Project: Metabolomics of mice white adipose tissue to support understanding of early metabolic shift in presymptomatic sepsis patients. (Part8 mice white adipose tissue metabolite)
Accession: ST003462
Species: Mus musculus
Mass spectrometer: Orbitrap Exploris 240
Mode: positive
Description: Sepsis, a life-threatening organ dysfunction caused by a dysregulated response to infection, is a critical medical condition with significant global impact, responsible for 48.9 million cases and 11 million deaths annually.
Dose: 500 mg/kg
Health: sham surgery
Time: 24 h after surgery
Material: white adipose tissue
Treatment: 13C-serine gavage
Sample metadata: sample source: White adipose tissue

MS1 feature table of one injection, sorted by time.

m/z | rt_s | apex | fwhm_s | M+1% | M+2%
447.346 | 526 | 1.8e5 | 56 | - | -
175.112 | 526 | 1.4e5 | 3 | - | -
159.117 | 526 | 1.3e5 | 3 | - | -
146.974 | 526 | 1.0e5 | 51 | - | -
635.151 | 527 | 3.1e5 | 5 | - | -
331.284 | 527 | 2.6e5 | 26 | - | -
269.211 | 527 | 2.0e5 | 7 | - | -
474.354 | 528 | 5.6e5 | 5 | - | -
613.169 | 528 | 5.3e5 | 4 | - | -
846.610 | 528 | 5.0e5 | 3 | - | -
807.623 | 528 | 4.6e5 | 3 | - | -
499.264 | 528 | 4.5e5 | 3 | - | -
431.319 | 528 | 4.1e5 | 4 | - | -
509.389 | 528 | 2.5e5 | 3 | - | -
394.303 | 529 | 5.4e5 | 3 | - | -
497.272 | 529 | 5.2e5 | 3 | - | -
94.292 | 529 | 5.0e5 | 3 | - | -
503.290 | 529 | 5.0e5 | 5 | - | -
878.547 | 529 | 4.9e5 | 3 | - | -
839.641 | 529 | 4.3e5 | 3 | - | -
673.896 | 529 | 3.5e5 | 3 | - | -
341.278 | 529 | 3.4e5 | 3 | - | -
308.899 | 529 | 3.4e5 | 5 | - | -
428.334 | 529 | 3.3e5 | 3 | - | -
498.257 | 529 | 3.1e5 | 4 | - | -
91.961 | 529 | 2.6e5 | 3 | - | -
603.213 | 529 | 1.7e5 | 5 | - | -
244.191 | 529 | 1.6e5 | 7 | - | -
457.358 | 530 | 4.5e5 | 5 | - | -
840.644 | 530 | 4.2e5 | 3 | - | -
646.436 | 530 | 3.4e5 | 3 | - | -
119.959 | 530 | 3.3e5 | 6 | - | -
427.327 | 530 | 3.2e5 | 3 | - | -
678.339 | 530 | 2.0e5 | 8 | - | -
535.226 | 530 | 1.5e5 | 4 | - | -
310.201 | 531 | 3.9e5 | 3 | - | -
211.169 | 531 | 1.4e5 | 25 | - | -
297.242 | 531 | 1.2e5 | 38 | - | -
387.214 | 532 | 4.8e5 | 3 | - | -
239.070 | 532 | 2.9e5 | 3 | - | -
351.099 | 532 | 2.0e5 | 4 | - | -
237.185 | 532 | 9.0e4 | 12 | - | -
265.216 | 532 | 5.3e5 | 3 | - | -
248.258 | 532 | 4.4e5 | 4 | - | -
381.297 | 532 | 2.9e5 | 12 | - | -
181.050 | 532 | 2.2e5 | 3 | - | -
344.186 | 532 | 1.9e5 | 3 | - | -
89.071 | 532 | 1.1e5 | 5 | - | -
267.195 | 532 | 1.1e5 | 12 | - | -
189.112 | 532 | 9.9e4 | 12 | - | -
341.305 | 532 | 8.9e4 | 10 | - | -
195.102 | 533 | 4.9e5 | 4 | - | -
223.097 | 533 | 3.4e5 | 4 | - | -
177.091 | 533 | 2.1e5 | 3 | - | -
269.248 | 534 | 5.6e5 | 4 | - | -
332.293 | 534 | 2.9e5 | 8 | - | -
221.117 | 534 | 9.3e4 | 11 | - | -
255.158 | 534 | 7.3e4 | 3 | - | -
109.065 | 534 | 6.9e4 | 5 | - | -
309.119 | 534 | 2.5e5 | 3 | - | -
445.277 | 534 | 1.6e5 | 4 | - | -
115.039 | 534 | 1.6e5 | 18 | - | -
413.267 | 534 | 1.0e5 | 8 | - | -
86.060 | 534 | 7.2e4 | 10 | - | -
251.128 | 535 | 2.5e5 | 3 | - | -
374.327 | 535 | 1.4e5 | 3 | - | -
203.128 | 536 | 4.0e5 | 8 | - | -
281.173 | 536 | 3.6e5 | 3 | - | -
378.249 | 536 | 2.8e5 | 3 | - | -
143.070 | 536 | 2.7e5 | 8 | - | -
111.044 | 536 | 1.9e5 | 8 | - | -
371.101 | 536 | 5.1e5 | 3 | - | -
167.055 | 536 | 4.8e5 | 3 | - | -
298.082 | 536 | 3.3e5 | 3 | - | -
149.045 | 536 | 1.8e5 | 3 | - | -
115.075 | 536 | 1.0e5 | 10 | - | -
325.200 | 536 | 7.0e4 | 4 | - | -
291.195 | 536 | 6.6e4 | 8 | - | -
299.062 | 537 | 2.3e5 | 3 | - | -
299.079 | 537 | 2.1e5 | 3 | - | -
87.077 | 537 | 2.1e5 | 16 | - | -
163.060 | 537 | 1.5e5 | 3 | - | -
250.178 | 537 | 1.4e5 | 12 | - | -
472.781 | 537 | 7.3e4 | 7 | - | -
543.340 | 537 | 7.5e4 | 10 | - | -
153.127 | 537 | 7.5e4 | 6 | - | -
330.210 | 538 | 2.0e5 | 7 | - | -
683.294 | 538 | 1.6e5 | 12 | - | -
345.185 | 538 | 1.1e5 | 3 | - | -
256.227 | 538 | 1.1e5 | 3 | - | -
335.165 | 538 | 1.1e5 | 4 | - | -
783.573 | 538 | 9.6e4 | 4 | - | -
521.328 | 538 | 9.5e4 | 8 | - | -
181.050 | 539 | 4.3e5 | 4 | - | -
317.115 | 539 | 3.7e5 | 4 | - | -
359.291 | 539 | 3.2e5 | 4 | - | -
207.174 | 539 | 1.8e5 | 18 | - | -
579.293 | 539 | 1.6e5 | 3 | - | -
654.259 | 539 | 1.1e5 | 10 | - | -
225.148 | 539 | 1.0e5 | 11 | - | -
190.077 | 539 | 9.2e4 | 10 | - | -
70.065 | 539 | 7.9e4 | 8 | - | -
313.310 | 539 | 7.4e4 | 7 | - | -
84.044 | 539 | 7.0e4 | 5 | - | -
537.535 | 539 | 6.6e4 | 7 | - | -
285.298 | 539 | 6.4e4 | 5 | - | -
233.211 | 539 | 5.1e5 | 3 | - | -
332.331 | 539 | 2.5e5 | 4 | - | -
327.078 | 539 | 9.3e4 | 9 | - | -
255.194 | 539 | 7.8e4 | 5 | - | -
129.055 | 540 | 3.7e5 | 5 | - | -
258.279 | 540 | 1.1e5 | 3 | - | -
372.893 | 540 | 9.6e4 | 13 | - | -
136.990 | 540 | 7.7e4 | 4 | - | -
277.237 | 541 | 2.8e5 | 3 | - | -
217.143 | 541 | 2.7e5 | 10 | - | -
313.330 | 541 | 6.6e4 | 5 | - | -
359.243 | 541 | 3.3e5 | 4 | - | -
513.322 | 541 | 1.0e5 | 4 | - | -
226.217 | 541 | 8.0e4 | 4 | - | -
294.920 | 541 | 7.3e4 | 8 | - | -
426.342 | 541 | 7.2e4 | 3 | - | -
293.209 | 542 | 2.3e5 | 5 | - | -
263.889 | 542 | 1.2e5 | 13 | - | -
72.044 | 542 | 1.0e5 | 15 | - | -
394.280 | 542 | 9.5e4 | 3 | - | -
209.190 | 542 | 8.3e4 | 7 | - | -
659.481 | 543 | 2.2e5 | 23 | 72 | -
107.085 | 543 | 1.1e5 | 24 | - | -
296.258 | 543 | 8.5e4 | 3 | - | -
468.389 | 543 | 7.1e4 | 5 | - | -
183.174 | 543 | 2.6e5 | 6 | - | -
253.143 | 543 | 1.3e5 | 9 | - | -
535.335 | 543 | 1.1e5 | 14 | - | -
366.865 | 543 | 1.0e5 | 10 | - | -
198.185 | 543 | 9.7e4 | 24 | - | -
296.899 | 543 | 9.5e4 | 18 | - | -
225.221 | 543 | 7.4e4 | 3 | - | -
316.321 | 544 | 2.1e5 | 4 | - | -
399.179 | 544 | 1.6e5 | 4 | - | -
135.080 | 544 | 1.4e5 | 3 | - | -
248.900 | 544 | 1.1e5 | 23 | - | -
239.201 | 544 | 9.3e4 | 14 | - | -
355.215 | 545 | 3.9e5 | 3 | - | -
410.292 | 545 | 1.7e5 | 5 | - | -
411.253 | 545 | 1.5e5 | 5 | - | -
538.145 | 545 | 1.4e5 | 3 | - | -
290.926 | 545 | 8.9e4 | 10 | - | -
243.195 | 545 | 7.6e4 | 14 | - | -
357.244 | 545 | 5.4e5 | 5 | - | -
397.237 | 545 | 5.1e5 | 7 | 31 | -
375.255 | 545 | 3.2e5 | 5 | - | -
406.297 | 545 | 3.2e5 | 5 | - | -
415.248 | 545 | 2.8e5 | 6 | - | -
394.316 | 545 | 1.5e5 | 4 | - | -
228.232 | 545 | 1.3e5 | 26 | - | -
92.811 | 545 | 1.0e5 | 3 | - | -
225.132 | 545 | 9.7e4 | 24 | - | -
244.191 | 545 | 9.6e4 | 9 | - | -
503.822 | 545 | 9.1e4 | 21 | - | -
424.363 | 545 | 8.5e4 | 18 | - | -
144.066 | 545 | 7.9e4 | 13 | - | -
136.990 | 545 | 7.8e4 | 7 | - | -
193.122 | 545 | 7.7e4 | 10 | - | -
396.240 | 546 | 1.7e5 | 6 | - | -
85.101 | 546 | 1.5e5 | 33 | - | -
422.348 | 546 | 1.4e5 | 4 | - | -
689.994 | 546 | 1.3e5 | 6 | - | -
225.185 | 546 | 1.3e5 | 23 | - | -
356.248 | 546 | 1.2e5 | 3 | - | -
520.333 | 546 | 9.7e4 | 15 | - | -
405.301 | 546 | 9.5e4 | 5 | - | -
149.961 | 546 | 7.9e4 | 14 | - | -
131.070 | 547 | 1.7e5 | 5 | - | -
297.082 | 547 | 3.2e5 | 3 | - | -
125.096 | 547 | 9.8e4 | 9 | - | -
127.112 | 547 | 8.6e4 | 7 | - | -
592.129 | 548 | 2.4e5 | 4 | - | -
163.112 | 548 | 2.2e5 | 9 | - | -
437.297 | 548 | 1.3e5 | 3 | - | -
237.185 | 548 | 1.1e5 | 9 | - | -
345.309 | 549 | 1.8e5 | 3 | - | -
689.492 | 549 | 1.4e5 | 10 | - | -
344.303 | 549 | 1.4e5 | 3 | - | -
85.065 | 549 | 1.5e5 | 20 | - | -
295.226 | 550 | 1.1e5 | 7 | - | -
660.487 | 551 | 1.5e5 | 9 | - | -
264.253 | 551 | 1.1e5 | 6 | - | -
372.892 | 551 | 8.8e4 | 7 | - | -
467.205 | 551 | 2.7e5 | 4 | - | -
445.224 | 551 | 2.0e5 | 3 | - | -
616.462 | 551 | 1.3e5 | 5 | - | -
128.107 | 551 | 9.9e4 | 10 | - | -
413.266 | 551 | 9.6e4 | 8 | - | -
139.112 | 551 | 9.1e4 | 5 | - | -
326.378 | 552 | 3.9e5 | 3 | - | -
255.232 | 552 | 3.5e5 | 12 | - | -
350.327 | 552 | 2.0e5 | 4 | - | -
341.266 | 552 | 2.0e5 | 4 | - | -
458.181 | 552 | 2.0e5 | 3 | - | -
